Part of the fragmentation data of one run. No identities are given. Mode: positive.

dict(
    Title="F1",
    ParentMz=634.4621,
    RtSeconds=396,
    msms=[(125.1008, 494), (179.1454, 558), (244.1186, 442), (303.2012, 610), (305.2145, 452), (306.0984, 494), (316.1949, 484), (321.2002, 473), (322.2043, 536), (327.2001, 789), (329.2049, 442), (333.7053, 494), (349.2060, 463), (355.2235, 915), (364.2270, 515), (393.2044, 463), (419.2310, 579), (457.3477, 463), (492.3151, 526), (504.2392, 515), (508.9025, 463), (553.2362, 452), (580.4862, 757), (585.0747, 505), (617.4318, 652), (618.4373, 568), (626.4318, 494), (634.4545, 999)]
)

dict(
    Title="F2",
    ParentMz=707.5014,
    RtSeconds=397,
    msms=[(195.1156, 60), (226.9552, 72), (247.2165, 76), (345.2085, 55), (363.2134, 999), (364.2175, 694), (365.2182, 201), (365.3013, 61), (367.2041, 60), (373.2345, 60), (377.1707, 55), (429.2461, 49), (433.1682, 52), (464.4109, 59), (466.2227, 49), (493.3848, 71), (501.2987, 51), (506.7859, 83), (545.6137, 65), (563.0309, 64), (574.8469, 75), (592.1154, 67), (618.2053, 53), (639.4223, 104), (644.9839, 53), (689.6829, 55), (705.7698, 51), (707.4909, 808)]
)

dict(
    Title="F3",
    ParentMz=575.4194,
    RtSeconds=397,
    msms=[(121.0712, 49), (165.0873, 42), (166.0505, 42), (175.1008, 54), (177.1146, 44), (221.1391, 40), (247.2053, 67), (277.1496, 41), (288.9355, 41), (291.2353, 43), (315.1768, 42), (331.2849, 38), (335.0339, 39), (341.1952, 38), (346.2891, 40), (363.2161, 113), (364.2094, 68), (428.6937, 54), (433.9639, 39), (447.2612, 42), (485.2050, 55), (511.7759, 46), (513.8357, 49), (530.3112, 38), (536.2632, 40), (566.7537, 53), (573.4008, 141), (575.4126, 999)]
)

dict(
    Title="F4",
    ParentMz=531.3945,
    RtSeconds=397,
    msms=[(133.0844, 51), (135.0737, 52), (149.0854, 49), (193.0306, 51), (195.0128, 56), (196.9705, 51), (198.9771, 109), (209.1153, 64), (226.9492, 54), (261.0906, 53), (271.1553, 52), (285.1151, 55), (304.2038, 54), (317.2472, 51), (337.1575, 66), (341.9583, 60), (354.6576, 56), (375.2752, 51), (391.2772, 51), (394.1288, 59), (403.2330, 78), (437.2371, 119), (466.7214, 68), (484.4862, 65), (523.2672, 49), (528.4519, 52), (529.2969, 999), (529.3692, 168)]
)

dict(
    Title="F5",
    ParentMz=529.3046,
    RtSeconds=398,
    msms=[(110.1369, 244), (121.0843, 256), (149.0968, 296), (165.0887, 279), (177.1108, 273), (198.9733, 581), (199.0188, 285), (214.9916, 285), (242.0274, 348), (261.1002, 256), (265.2492, 290), (278.1777, 290), (291.2393, 314), (304.1656, 244), (353.2807, 348), (354.2678, 261), (359.1998, 354), (364.2285, 302), (403.2355, 395), (437.2428, 999), (438.2479, 674), (438.8993, 250), (444.2988, 279), (485.3496, 314), (487.2501, 308), (489.2907, 285), (509.4082, 354), (513.3055, 256)]
)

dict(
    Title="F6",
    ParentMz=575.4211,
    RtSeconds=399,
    msms=[(69.0983, 362), (163.0862, 330), (165.1017, 435), (165.1284, 338), (177.1134, 660), (195.0128, 330), (216.9836, 338), (226.9431, 346), (235.1291, 419), (277.1728, 338), (278.1478, 370), (323.1305, 419), (343.0264, 467), (359.2187, 403), (359.2677, 338), (363.2181, 999), (364.2152, 395), (400.9941, 403), (408.3650, 370), (437.2621, 491), (448.2721, 395), (513.1050, 411), (517.2656, 386), (528.2963, 338), (542.2484, 451), (546.2876, 467), (555.1154, 386), (573.2684, 669)]
)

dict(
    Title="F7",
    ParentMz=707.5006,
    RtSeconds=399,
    msms=[(52.9660, 50), (149.0975, 50), (175.1193, 50), (227.0691, 46), (230.0781, 69), (250.1134, 64), (266.1608, 59), (277.1065, 47), (309.0726, 49), (319.2213, 44), (363.1601, 54), (363.2136, 999), (363.6837, 63), (364.2159, 701), (364.8080, 68), (365.2201, 164), (396.2693, 51), (400.8745, 50), (402.0709, 75), (536.2678, 45), (580.9087, 50), (588.4065, 45), (598.9637, 45), (601.9387, 50), (609.4673, 50), (646.8757, 52), (692.2778, 46), (705.3151, 45)]
)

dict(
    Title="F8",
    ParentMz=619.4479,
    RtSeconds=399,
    msms=[(132.0740, 19), (177.1107, 30), (247.1976, 17), (250.1383, 18), (278.1717, 17), (280.1897, 21), (295.1629, 21), (297.1563, 23), (299.1760, 25), (311.1929, 18), (313.1657, 17), (313.2995, 26), (319.1666, 24), (332.8732, 22), (385.0422, 19), (449.1783, 17), (486.1959, 23), (491.2823, 18), (500.2116, 20), (518.8644, 17), (551.3469, 18), (556.7433, 18), (571.3919, 18), (606.4047, 18), (611.3207, 17), (617.4103, 23), (617.5121, 22), (619.4391, 999)]
)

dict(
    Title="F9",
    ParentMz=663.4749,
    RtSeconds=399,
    msms=[(156.0345, 105), (163.1496, 100), (178.0947, 140), (203.1816, 107), (219.1211, 157), (272.2245, 102), (303.1929, 100), (313.1762, 110), (321.2119, 102), (327.1914, 100), (332.1829, 112), (345.2005, 155), (348.2248, 105), (363.2147, 999), (364.2157, 442), (365.2169, 175), (367.2676, 127), (383.0296, 110), (398.8246, 100), (437.3201, 97), (458.1909, 105), (464.8524, 105), (493.2341, 97), (553.2221, 105), (567.1797, 102), (621.2568, 107), (656.1516, 100), (660.4207, 100)]
)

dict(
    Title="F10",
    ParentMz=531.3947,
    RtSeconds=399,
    msms=[(93.0731, 78), (121.0711, 100), (137.1308, 80), (147.1161, 91), (173.0996, 98), (195.0003, 80), (198.9729, 239), (208.1365, 98), (219.1790, 94), (245.2269, 78), (248.0808, 81), (249.1635, 98), (279.1543, 80), (339.2935, 91), (353.2643, 126), (357.3047, 96), (359.2146, 87), (396.7010, 96), (403.2314, 105), (434.3160, 113), (441.6971, 83), (446.9580, 94), (511.2984, 107), (511.5144, 102), (529.2960, 999), (529.3659, 111), (529.4310, 81), (529.8616, 92)]
)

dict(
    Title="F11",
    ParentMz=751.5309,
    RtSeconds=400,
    msms=[(114.8632, 782), (153.0925, 832), (197.1111, 999), (231.9474, 666), (261.0904, 649), (261.1226, 766), (263.2366, 749), (264.2677, 716), (265.2522, 732), (299.0326, 716), (312.1346, 816), (326.2036, 649), (331.2158, 649), (355.2360, 799), (363.2124, 849), (365.2070, 716), (381.4381, 666), (413.3146, 866), (431.3100, 932), (484.3018, 683), (515.2935, 882), (521.3245, 683), (579.4221, 799), (597.9603, 766), (609.2851, 716), (633.3851, 732), (702.8167, 749), (705.2354, 666)]
)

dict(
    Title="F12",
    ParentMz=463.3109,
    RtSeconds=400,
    msms=[(131.0878, 662), (155.0689, 558), (177.1107, 480), (186.0924, 766), (193.0857, 545), (229.0677, 519), (243.1183, 649), (281.0429, 597), (282.9212, 766), (301.2151, 636), (337.2157, 662), (347.2413, 532), (363.2022, 480), (365.2184, 519), (379.1947, 532), (398.2405, 519), (407.7174, 713), (416.8261, 493), (419.1768, 999), (419.9526, 571), (421.1853, 480), (431.7772, 701), (433.1927, 493), (439.2743, 778), (439.3035, 778), (447.3284, 571), (451.1630, 623), (461.2805, 610)]
)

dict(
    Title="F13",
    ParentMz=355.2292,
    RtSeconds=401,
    msms=[(115.0403, 45), (128.0610, 38), (136.9467, 38), (137.0585, 49), (164.0763, 37), (173.0760, 45), (223.1333, 53), (240.1915, 39), (245.1134, 47), (257.1115, 49), (258.1209, 39), (265.2522, 43), (268.7940, 47), (288.9356, 41), (302.3077, 43), (311.3298, 46), (325.1836, 61), (339.2766, 39), (345.8297, 42), (353.3017, 52), (355.2247, 999)]
)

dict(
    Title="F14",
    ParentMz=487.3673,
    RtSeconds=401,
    msms=[(98.9838, 233), (100.1159, 144), (119.0864, 161), (120.9638, 139), (133.0801, 239), (133.0962, 130), (155.0069, 122), (170.0780, 119), (173.0205, 999), (177.1027, 125), (198.0175, 147), (211.1273, 122), (247.2038, 122), (291.2301, 228), (303.1388, 119), (313.3115, 228), (329.1435, 125), (341.1966, 125), (359.2008, 325), (360.2036, 189), (389.7115, 122), (399.3176, 161), (411.2913, 311), (412.2875, 130), (441.1493, 125), (443.3467, 125), (484.9109, 192), (485.3210, 383)]
)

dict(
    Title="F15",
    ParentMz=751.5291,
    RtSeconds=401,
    msms=[(132.9883, 516), (147.0871, 547), (189.1648, 431), (193.1217, 473), (285.1080, 431), (290.1782, 442), (339.3022, 421), (363.2000, 999), (384.1991, 389), (419.1805, 558), (421.1853, 473), (424.9310, 431), (452.1359, 421), (497.2958, 610), (538.2003, 421), (548.3224, 431), (569.3907, 389), (585.3251, 389), (607.2579, 579), (654.6383, 400), (672.0152, 410), (678.4852, 484), (682.4050, 410), (683.4348, 757), (690.7648, 400), (708.4049, 400), (748.9044, 463), (749.4893, 684)]
)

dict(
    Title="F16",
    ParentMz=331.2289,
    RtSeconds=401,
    msms=[(140.0502, 53), (142.0784, 63), (149.0974, 47), (171.0814, 80), (216.1165, 63), (221.1132, 53), (239.2330, 43), (256.2122, 56), (257.2551, 48), (260.9361, 52), (271.1026, 51), (275.1550, 74), (289.0198, 76), (301.2117, 44), (313.2819, 48), (329.2050, 123), (329.2483, 76), (331.2248, 999)]
)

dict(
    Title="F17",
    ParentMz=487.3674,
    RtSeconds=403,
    msms=[(98.9824, 29), (155.0225, 38), (158.9696, 33), (169.1114, 38), (173.0215, 80), (241.1953, 31), (246.1850, 31), (261.1293, 30), (277.9090, 29), (292.2367, 35), (303.1925, 40), (304.1067, 28), (313.3062, 60), (314.3082, 31), (355.2246, 34), (360.2154, 37), (362.0346, 33), (365.1526, 28), (394.2356, 32), (398.3006, 31), (410.6528, 45), (411.2890, 80), (418.8600, 28), (422.7353, 28), (426.2208, 29), (450.8254, 32), (465.1964, 31), (487.3607, 999)]
)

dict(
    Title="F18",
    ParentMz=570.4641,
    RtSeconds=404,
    msms=[(109.0638, 779), (133.0870, 661), (198.9682, 588), (209.1544, 676), (242.1946, 632), (260.0817, 588), (264.9705, 603), (286.3127, 632), (311.2547, 558), (316.1067, 647), (335.2512, 617), (360.3738, 544), (369.2119, 558), (371.2384, 573), (379.9239, 647), (391.1669, 691), (430.9135, 529), (445.3272, 705), (478.1983, 544), (493.2963, 603), (507.2563, 691), (508.8040, 558), (523.2675, 558), (549.4791, 603), (553.1616, 573), (553.4332, 999), (554.4302, 794), (555.5375, 573)]
)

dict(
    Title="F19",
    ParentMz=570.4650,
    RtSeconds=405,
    msms=[(133.0846, 179), (161.1171, 251), (209.9465, 188), (219.0817, 256), (221.1428, 188), (251.2349, 208), (263.1193, 372), (272.9342, 212), (273.1250, 183), (295.8368, 203), (300.9284, 265), (312.2751, 203), (312.6621, 227), (316.3046, 208), (359.3088, 203), (384.0507, 265), (387.2831, 236), (393.7215, 203), (432.8654, 212), (434.2330, 198), (456.8668, 183), (467.2481, 212), (523.2781, 188), (553.4310, 449), (554.4248, 188), (556.3112, 193), (567.3131, 352), (570.4584, 999)]
)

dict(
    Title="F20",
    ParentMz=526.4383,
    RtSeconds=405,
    msms=[(134.0899, 306), (135.1082, 335), (198.9704, 284), (213.1597, 350), (222.0790, 270), (258.9272, 452), (288.9158, 277), (311.1858, 328), (327.1950, 474), (331.2292, 284), (351.0829, 306), (353.3065, 277), (380.2456, 372), (390.6943, 335), (398.9119, 292), (400.6709, 379), (403.2526, 306), (437.1785, 321), (441.2328, 277), (443.2083, 328), (445.3394, 306), (454.1566, 299), (466.8373, 387), (509.4025, 999), (510.4222, 401), (511.4216, 321), (524.1912, 335), (526.4348, 357)]
)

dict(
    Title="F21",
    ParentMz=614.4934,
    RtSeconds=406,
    msms=[(111.1144, 98), (133.0846, 83), (177.1159, 90), (183.0100, 98), (210.8819, 89), (287.9886, 102), (303.1918, 125), (307.2244, 751), (307.2764, 89), (307.9221, 83), (308.2299, 191), (319.2422, 87), (331.2244, 999), (332.2225, 146), (333.2328, 114), (334.2289, 87), (337.2047, 90), (419.1898, 85), (453.0715, 87), (572.2925, 87), (576.2930, 102), (580.3278, 89), (592.2842, 83), (598.4629, 131), (600.3472, 85), (611.3478, 133), (612.4479, 85), (614.4846, 306)]
)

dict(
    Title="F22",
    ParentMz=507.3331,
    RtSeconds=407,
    msms=[(118.0981, 318), (123.1185, 311), (133.0872, 297), (145.0473, 348), (174.0278, 463), (175.0875, 413), (177.1125, 999), (195.0008, 463), (221.1385, 348), (221.1635, 384), (233.1432, 311), (236.9544, 340), (251.0583, 326), (271.2607, 304), (307.2281, 297), (315.2917, 413), (324.1543, 326), (337.3217, 326), (367.1227, 326), (370.8655, 311), (375.1901, 297), (381.1855, 340), (437.1744, 326), (440.9946, 326), (466.2438, 355), (473.3704, 311), (479.0905, 326), (505.2632, 333)]
)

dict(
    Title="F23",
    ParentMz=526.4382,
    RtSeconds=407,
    msms=[(133.0869, 477), (177.1152, 321), (179.1907, 235), (197.0049, 258), (239.1500, 310), (243.1028, 230), (265.1550, 258), (271.2599, 299), (273.2138, 230), (311.1753, 230), (327.2049, 270), (331.2307, 488), (332.2344, 230), (335.2511, 270), (353.3031, 609), (354.3045, 253), (367.6911, 304), (403.2287, 235), (404.2311, 235), (409.0084, 241), (443.3424, 230), (479.8489, 235), (492.2709, 247), (508.1753, 241), (509.4010, 999), (510.4100, 287), (511.4137, 454), (524.3782, 339)]
)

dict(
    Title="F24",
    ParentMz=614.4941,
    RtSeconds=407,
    msms=[(134.0899, 129), (158.9669, 148), (193.1134, 176), (222.1414, 145), (294.8792, 166), (302.1866, 148), (303.1903, 358), (304.1886, 154), (305.2041, 138), (305.2632, 204), (307.2251, 829), (308.2190, 176), (317.2150, 138), (329.2201, 189), (331.2223, 999), (332.2244, 163), (345.2192, 135), (368.2217, 154), (370.2296, 154), (371.1109, 132), (378.8304, 141), (415.2529, 148), (491.2999, 176), (518.2389, 138), (546.7249, 135), (579.3598, 154), (597.4586, 327), (612.3781, 135)]
)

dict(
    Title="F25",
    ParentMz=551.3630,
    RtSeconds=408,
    msms=[(133.0840, 119), (156.0767, 61), (177.1133, 123), (192.0445, 61), (199.0923, 61), (203.1192, 68), (227.2300, 80), (287.1449, 65), (307.2276, 85), (308.2401, 83), (316.2940, 64), (323.1231, 73), (350.8854, 73), (371.2259, 162), (373.2188, 62), (379.2760, 76), (380.9018, 77), (395.2395, 65), (404.3525, 70), (421.3731, 67), (465.2516, 139), (465.3846, 98), (504.8472, 85), (506.2881, 64), (516.2065, 65), (548.3130, 77), (548.3557, 92), (551.3559, 999)]
)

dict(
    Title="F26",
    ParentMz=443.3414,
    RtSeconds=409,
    msms=[(166.0913, 406), (191.0611, 437), (198.9680, 500), (215.0586, 396), (215.0878, 416), (251.8718, 520), (253.1187, 396), (285.6831, 552), (286.8921, 364), (289.9265, 458), (313.2678, 437), (314.1314, 385), (322.8727, 510), (331.2194, 697), (346.2036, 396), (353.1633, 437), (384.7493, 999), (401.1531, 396), (409.2615, 416), (417.2447, 448), (441.2699, 500), (441.3034, 416)]
)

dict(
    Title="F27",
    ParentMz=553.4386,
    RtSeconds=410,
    msms=[(113.1333, 62), (133.0864, 310), (134.0853, 59), (176.1002, 69), (177.1121, 76), (227.2308, 184), (234.0740, 74), (261.1128, 63), (267.1843, 66), (271.2590, 62), (271.8896, 62), (272.2671, 157), (282.9880, 63), (327.1986, 87), (337.2155, 62), (353.2118, 64), (371.2289, 228), (372.2489, 59), (394.8635, 64), (456.8241, 76), (486.7663, 63), (507.2916, 76), (510.3984, 64), (536.7742, 62), (537.3507, 60), (551.2927, 71), (551.3566, 999), (551.8370, 62)]
)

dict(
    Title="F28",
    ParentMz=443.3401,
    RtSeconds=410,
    msms=[(173.0026, 494), (173.0890, 422), (177.1132, 525), (203.0510, 422), (291.2232, 505), (296.1963, 463), (307.2205, 463), (315.2505, 587), (331.2418, 556), (332.0964, 536), (332.2379, 443), (397.7639, 391), (409.7734, 422), (411.1322, 371), (419.1656, 371), (433.6773, 536), (441.2627, 999), (441.3246, 628)]
)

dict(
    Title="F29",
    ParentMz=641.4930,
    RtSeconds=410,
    msms=[(117.0892, 125), (123.1119, 101), (133.0839, 99), (134.1060, 93), (140.0713, 97), (159.1174, 101), (177.1094, 198), (177.1662, 93), (183.2146, 97), (185.1297, 89), (227.2248, 97), (249.1131, 99), (252.9919, 87), (266.1702, 111), (271.2606, 103), (304.1964, 109), (315.2917, 141), (323.2267, 95), (331.2219, 999), (332.2276, 547), (334.1561, 111), (459.2809, 174), (526.9105, 91), (544.5443, 91), (566.8477, 89), (575.4039, 260), (639.3243, 91), (639.4064, 622)]
)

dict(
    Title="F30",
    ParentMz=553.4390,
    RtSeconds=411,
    msms=[(97.1079, 123), (99.0888, 132), (111.1162, 89), (123.1184, 91), (127.1571, 98), (133.0874, 234), (134.0875, 91), (156.0723, 104), (177.1146, 188), (222.1382, 93), (265.1663, 125), (271.2643, 109), (313.2675, 109), (315.2878, 166), (324.2006, 114), (353.2093, 211), (360.3770, 123), (371.2223, 291), (372.2277, 143), (376.2622, 93), (421.1889, 95), (425.2163, 91), (426.2198, 91), (488.3569, 95), (504.4935, 129), (510.2812, 104), (550.2623, 114), (551.3540, 999)]
)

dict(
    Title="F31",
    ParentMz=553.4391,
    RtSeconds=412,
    msms=[(131.0672, 71), (133.0856, 191), (135.0897, 67), (136.9304, 67), (147.0847, 71), (167.0083, 81), (177.1090, 126), (178.1139, 77), (183.2076, 84), (195.9309, 75), (221.1416, 67), (239.0884, 67), (239.1425, 72), (248.2532, 87), (265.1603, 96), (271.2622, 117), (300.9112, 71), (305.1311, 68), (309.1773, 83), (315.2842, 114), (327.1974, 77), (335.2194, 67), (357.2294, 69), (371.2238, 124), (379.2722, 79), (465.3744, 80), (529.8020, 68), (551.3521, 999)]
)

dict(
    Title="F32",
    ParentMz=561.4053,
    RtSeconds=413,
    msms=[(165.0669, 512), (207.1155, 474), (220.9386, 500), (233.1524, 525), (263.1268, 858), (266.0372, 500), (275.0988, 525), (288.9217, 986), (302.0931, 883), (313.2607, 576), (313.9269, 666), (341.8586, 576), (358.9958, 576), (363.2394, 589), (399.2659, 487), (407.2071, 487), (424.9187, 563), (445.3017, 628), (464.7666, 615), (467.2457, 563), (501.7172, 538), (511.7665, 615), (520.2389, 551), (529.0143, 743), (544.2194, 512), (559.2680, 653), (559.3951, 999), (559.8801, 487)]
)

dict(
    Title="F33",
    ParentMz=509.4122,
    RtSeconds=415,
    msms=[(117.0950, 77), (130.0428, 85), (133.0842, 650), (134.0954, 81), (140.0691, 82), (176.9942, 84), (177.1101, 395), (178.1163, 73), (219.0495, 75), (221.1359, 236), (225.1626, 77), (227.2359, 178), (239.1531, 80), (265.1595, 101), (271.2666, 209), (272.2625, 144), (274.1854, 111), (283.1747, 222), (315.2931, 160), (327.2006, 701), (328.2049, 276), (329.2024, 92), (410.7535, 82), (421.3620, 89), (440.9406, 74), (495.3837, 119), (507.3259, 628), (509.4048, 999)]
)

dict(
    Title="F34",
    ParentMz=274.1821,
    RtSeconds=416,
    msms=[(130.9990, 102), (143.0838, 72), (147.1138, 76), (156.0890, 86), (159.9623, 80), (179.0709, 100), (180.9484, 88), (189.0336, 86), (189.0527, 106), (207.0587, 55), (214.9158, 88), (215.0558, 72), (216.9454, 74), (221.0631, 114), (225.1835, 72), (233.0735, 118), (234.9521, 104), (235.0314, 72), (260.9137, 110), (265.1390, 90), (271.0471, 76), (271.1520, 112), (272.2973, 155), (274.1807, 999)]
)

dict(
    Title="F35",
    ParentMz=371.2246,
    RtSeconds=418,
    msms=[(159.0773, 31), (163.0732, 73), (164.0788, 48), (167.0668, 37), (190.0987, 32), (191.1053, 27), (201.0866, 25), (203.1040, 59), (204.1086, 75), (207.0986, 30), (230.1280, 35), (243.1355, 482), (244.1397, 110), (247.1329, 43), (275.1252, 42), (283.1660, 59), (283.2598, 24), (284.1738, 999), (285.1772, 132), (286.1854, 26), (301.1768, 56), (302.1785, 20), (313.1886, 20), (325.1761, 110), (326.1783, 48), (353.2082, 36), (354.2129, 23), (369.2020, 22)]
)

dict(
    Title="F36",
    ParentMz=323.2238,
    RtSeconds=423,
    msms=[(139.1097, 110), (149.0927, 999), (155.1034, 107), (162.0913, 116), (179.1019, 177), (180.1111, 807), (181.1214, 139), (185.9241, 110), (191.0969, 107), (192.0887, 114), (209.1175, 125), (221.1133, 223), (222.1237, 110), (223.1332, 237), (235.1344, 121), (236.1739, 168), (238.1232, 110), (248.2063, 110), (249.1449, 299), (250.1551, 239), (254.1711, 130), (264.9736, 112), (270.1597, 110), (275.2003, 143), (289.1620, 125), (305.2061, 203), (306.2141, 116), (321.2368, 168)]
)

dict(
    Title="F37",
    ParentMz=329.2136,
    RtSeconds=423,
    msms=[(99.0810, 404), (109.1012, 381), (116.0737, 473), (131.0843, 595), (143.0854, 999), (154.2027, 450), (161.1429, 343), (168.0904, 397), (183.1140, 351), (187.1582, 457), (196.1204, 366), (199.1170, 381), (206.1086, 389), (209.1319, 374), (219.2115, 351), (221.1340, 343), (223.1512, 473), (225.1685, 404), (245.1553, 442), (247.1257, 366), (251.1940, 343), (259.1659, 763), (261.1465, 465), (263.1828, 465), (280.1662, 358), (282.1920, 351), (313.2093, 557), (327.1952, 358)]
)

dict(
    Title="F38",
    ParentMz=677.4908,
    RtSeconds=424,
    msms=[(138.0202, 99), (158.0548, 117), (214.1665, 93), (219.1378, 105), (220.9341, 113), (221.1148, 93), (261.1451, 101), (268.0506, 117), (281.0864, 130), (288.9184, 97), (301.1756, 255), (305.2425, 122), (321.3226, 105), (330.2061, 117), (339.1887, 103), (342.2084, 113), (347.2229, 387), (349.2247, 93), (350.1841, 95), (353.2088, 161), (355.2241, 999), (355.2858, 109), (356.2285, 295), (357.1383, 95), (357.2201, 95), (368.0959, 91), (382.1305, 93), (530.1780, 128)]
)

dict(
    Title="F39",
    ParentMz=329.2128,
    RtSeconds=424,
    msms=[(109.1012, 657), (110.9782, 794), (119.0843, 794), (131.0901, 630), (135.0782, 726), (139.1097, 671), (141.0660, 657), (143.0847, 931), (145.1001, 671), (174.9902, 643), (185.1308, 972), (201.0936, 671), (203.1420, 671), (207.1070, 643), (209.1293, 999), (212.1237, 808), (218.1313, 808), (221.0956, 698), (235.1683, 767), (239.1440, 671), (239.1811, 712), (255.0858, 890), (280.9163, 739), (286.1678, 698), (286.3120, 945), (313.2149, 684), (327.1463, 657), (327.2024, 712)]
)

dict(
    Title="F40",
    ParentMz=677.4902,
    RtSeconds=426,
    msms=[(176.9914, 281), (206.0513, 254), (261.0999, 264), (303.2253, 248), (305.2058, 248), (308.0723, 243), (308.9043, 297), (329.2085, 308), (345.1932, 243), (347.2170, 643), (348.2218, 389), (350.1822, 394), (351.2063, 281), (353.2090, 999), (354.2071, 378), (355.2258, 621), (356.2321, 324), (359.2145, 254), (370.8769, 259), (371.2168, 313), (424.7257, 248), (521.3334, 286), (524.2094, 264), (577.1915, 383), (597.4199, 243), (635.3980, 238), (635.9671, 243), (661.3516, 291)]
)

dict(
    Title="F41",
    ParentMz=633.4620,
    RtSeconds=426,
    msms=[(234.1227, 54), (262.1462, 95), (264.1220, 60), (271.1579, 56), (275.0822, 56), (277.0962, 54), (277.2056, 68), (305.2094, 366), (306.2104, 186), (307.2107, 180), (314.2266, 53), (320.0642, 52), (323.2172, 51), (331.2164, 78), (335.2143, 74), (336.2232, 54), (347.1781, 69), (348.2193, 83), (349.1726, 119), (350.1797, 64), (353.2064, 295), (355.2254, 89), (365.2677, 57), (437.7695, 63), (480.4418, 54), (484.3542, 53), (516.4325, 61), (633.4538, 999)]
)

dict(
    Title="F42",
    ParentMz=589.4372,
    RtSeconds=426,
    msms=[(121.0645, 39), (183.9806, 35), (208.1048, 38), (219.1314, 34), (221.1190, 47), (222.1205, 38), (286.3134, 34), (288.9283, 38), (305.2079, 999), (306.2099, 224), (307.2116, 42), (308.2051, 35), (308.2540, 40), (323.2089, 34), (337.9543, 40), (346.2331, 44), (375.9922, 37), (391.2531, 38), (430.3679, 35), (437.1201, 36), (439.7122, 49), (475.8070, 33), (529.1423, 37), (545.9572, 41), (570.4263, 37), (585.3200, 40), (587.3104, 65), (589.4288, 730)]
)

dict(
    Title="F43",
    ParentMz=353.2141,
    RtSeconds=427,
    msms=[(121.1037, 515), (164.1142, 420), (169.0022, 484), (170.0984, 389), (221.1190, 999), (229.0553, 389), (235.1193, 399), (250.9822, 484), (262.1330, 441), (269.0709, 473), (285.1513, 441), (297.0975, 484), (299.8311, 484), (306.0839, 399), (315.2078, 568), (325.1830, 484), (334.1302, 389), (335.0476, 431), (344.3871, 431), (344.8601, 368), (350.1768, 389), (351.2286, 336)]
)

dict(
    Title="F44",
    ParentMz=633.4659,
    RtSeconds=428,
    msms=[(121.0293, 78), (157.1076, 82), (189.1125, 72), (221.1129, 69), (233.9854, 68), (251.2011, 82), (259.1415, 65), (262.1652, 72), (297.1353, 65), (305.2069, 655), (306.2126, 187), (307.2165, 67), (323.2227, 126), (331.2166, 94), (347.2166, 108), (348.2215, 188), (349.1751, 89), (350.1843, 160), (353.2076, 999), (354.2160, 225), (355.2258, 74), (356.2251, 67), (386.6953, 64), (461.3396, 69), (479.2423, 68), (511.4235, 81), (575.1890, 64), (631.2670, 67)]
)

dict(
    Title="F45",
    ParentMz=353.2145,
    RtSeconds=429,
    msms=[(91.0525, 480), (123.0830, 400), (125.0761, 440), (137.0552, 510), (161.1295, 400), (175.0451, 460), (175.1053, 380), (213.1577, 450), (219.0607, 630), (224.9143, 370), (243.0403, 460), (265.2226, 370), (273.1081, 450), (275.2371, 390), (277.1780, 689), (278.1791, 360), (280.1057, 670), (303.1902, 350), (305.2071, 390), (311.1818, 520), (331.3115, 999), (335.2116, 370), (337.2125, 400)]
)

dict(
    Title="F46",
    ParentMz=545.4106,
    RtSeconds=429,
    msms=[(107.9792, 528), (133.0867, 856), (187.1497, 699), (220.1077, 585), (233.0699, 827), (237.1777, 542), (259.1255, 571), (263.1243, 457), (305.2185, 528), (308.0824, 614), (321.2078, 628), (338.2209, 628), (347.2155, 656), (353.7614, 514), (370.7729, 614), (379.8919, 599), (400.0928, 500), (400.6544, 557), (471.2329, 685), (479.3033, 999), (491.6697, 813), (494.8036, 599), (504.2875, 928), (529.1966, 685), (536.8196, 514), (542.3986, 528), (543.3506, 942), (543.3896, 585)]
)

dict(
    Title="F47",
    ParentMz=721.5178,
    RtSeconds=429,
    msms=[(169.0384, 104), (204.1121, 189), (219.2641, 118), (221.1099, 157), (236.0969, 182), (243.1272, 113), (245.1194, 212), (264.0247, 115), (273.1509, 108), (283.1283, 108), (285.1471, 189), (286.1559, 189), (305.2079, 168), (316.1555, 113), (326.1923, 113), (353.2103, 314), (371.2163, 999), (371.2851, 106), (372.2214, 353), (373.1836, 115), (373.2285, 143), (377.2290, 650), (391.2198, 136), (540.8066, 115), (550.3646, 106), (557.0947, 115), (638.2772, 111), (648.3582, 125)]
)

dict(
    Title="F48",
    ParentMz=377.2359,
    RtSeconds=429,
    msms=[(91.0506, 574), (152.0695, 655), (161.0916, 482), (195.1207, 597), (212.1668, 494), (221.1099, 586), (236.1275, 815), (265.2129, 517), (280.2156, 448), (284.9296, 436), (328.2372, 563), (333.9920, 540), (341.8911, 528), (351.1011, 482), (357.2401, 999), (358.2263, 459), (358.8896, 494), (361.1971, 482), (374.3726, 528), (375.2474, 815)]
)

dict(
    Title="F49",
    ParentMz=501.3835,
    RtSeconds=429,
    msms=[(124.9470, 489), (195.0345, 400), (222.1173, 422), (229.0493, 389), (230.9146, 433), (273.0456, 544), (284.2010, 455), (289.1445, 533), (305.2079, 999), (306.2093, 977), (326.1969, 611), (349.0827, 422), (353.2113, 555), (371.2061, 433), (379.4227, 700), (397.1920, 455), (397.6800, 700), (447.0793, 411), (455.1703, 444), (456.2112, 478), (456.2495, 722), (477.8011, 433), (499.3596, 678)]
)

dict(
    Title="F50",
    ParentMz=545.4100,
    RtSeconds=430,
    msms=[(117.0685, 387), (161.0968, 415), (173.0052, 575), (187.0247, 415), (242.9227, 481), (263.1279, 933), (283.1521, 358), (286.0833, 339), (305.1517, 387), (305.2074, 453), (311.1927, 349), (317.1687, 349), (327.1747, 377), (340.3072, 368), (353.1855, 349), (357.2931, 415), (438.8486, 462), (454.9415, 349), (462.1569, 349), (464.2816, 500), (495.6013, 434), (497.2066, 358), (502.2788, 358), (503.2159, 415), (503.3141, 368), (533.8177, 481), (542.4747, 358), (543.3821, 999)]
)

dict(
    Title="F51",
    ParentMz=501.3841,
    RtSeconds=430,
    msms=[(119.0842, 614), (169.0257, 913), (173.0419, 842), (185.1350, 543), (220.1700, 571), (221.1190, 756), (245.1055, 742), (273.2137, 571), (274.1389, 585), (285.2323, 571), (300.6694, 771), (305.2087, 956), (310.1788, 999), (313.0070, 557), (324.2401, 557), (341.2625, 614), (353.2154, 543), (360.1996, 628), (362.9244, 685), (371.2218, 999), (396.1617, 599), (405.1411, 685), (426.2364, 671), (432.8445, 599), (491.2731, 571), (494.2642, 543), (499.3433, 543), (499.8018, 756)]
)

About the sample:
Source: Cyanobacteria
MS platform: maXis
Preparation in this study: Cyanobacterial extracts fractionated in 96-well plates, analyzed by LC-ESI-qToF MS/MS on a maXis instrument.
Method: LC-ESI-qToF MS/MS, maXis
Title: Cyanobacteria
Accession: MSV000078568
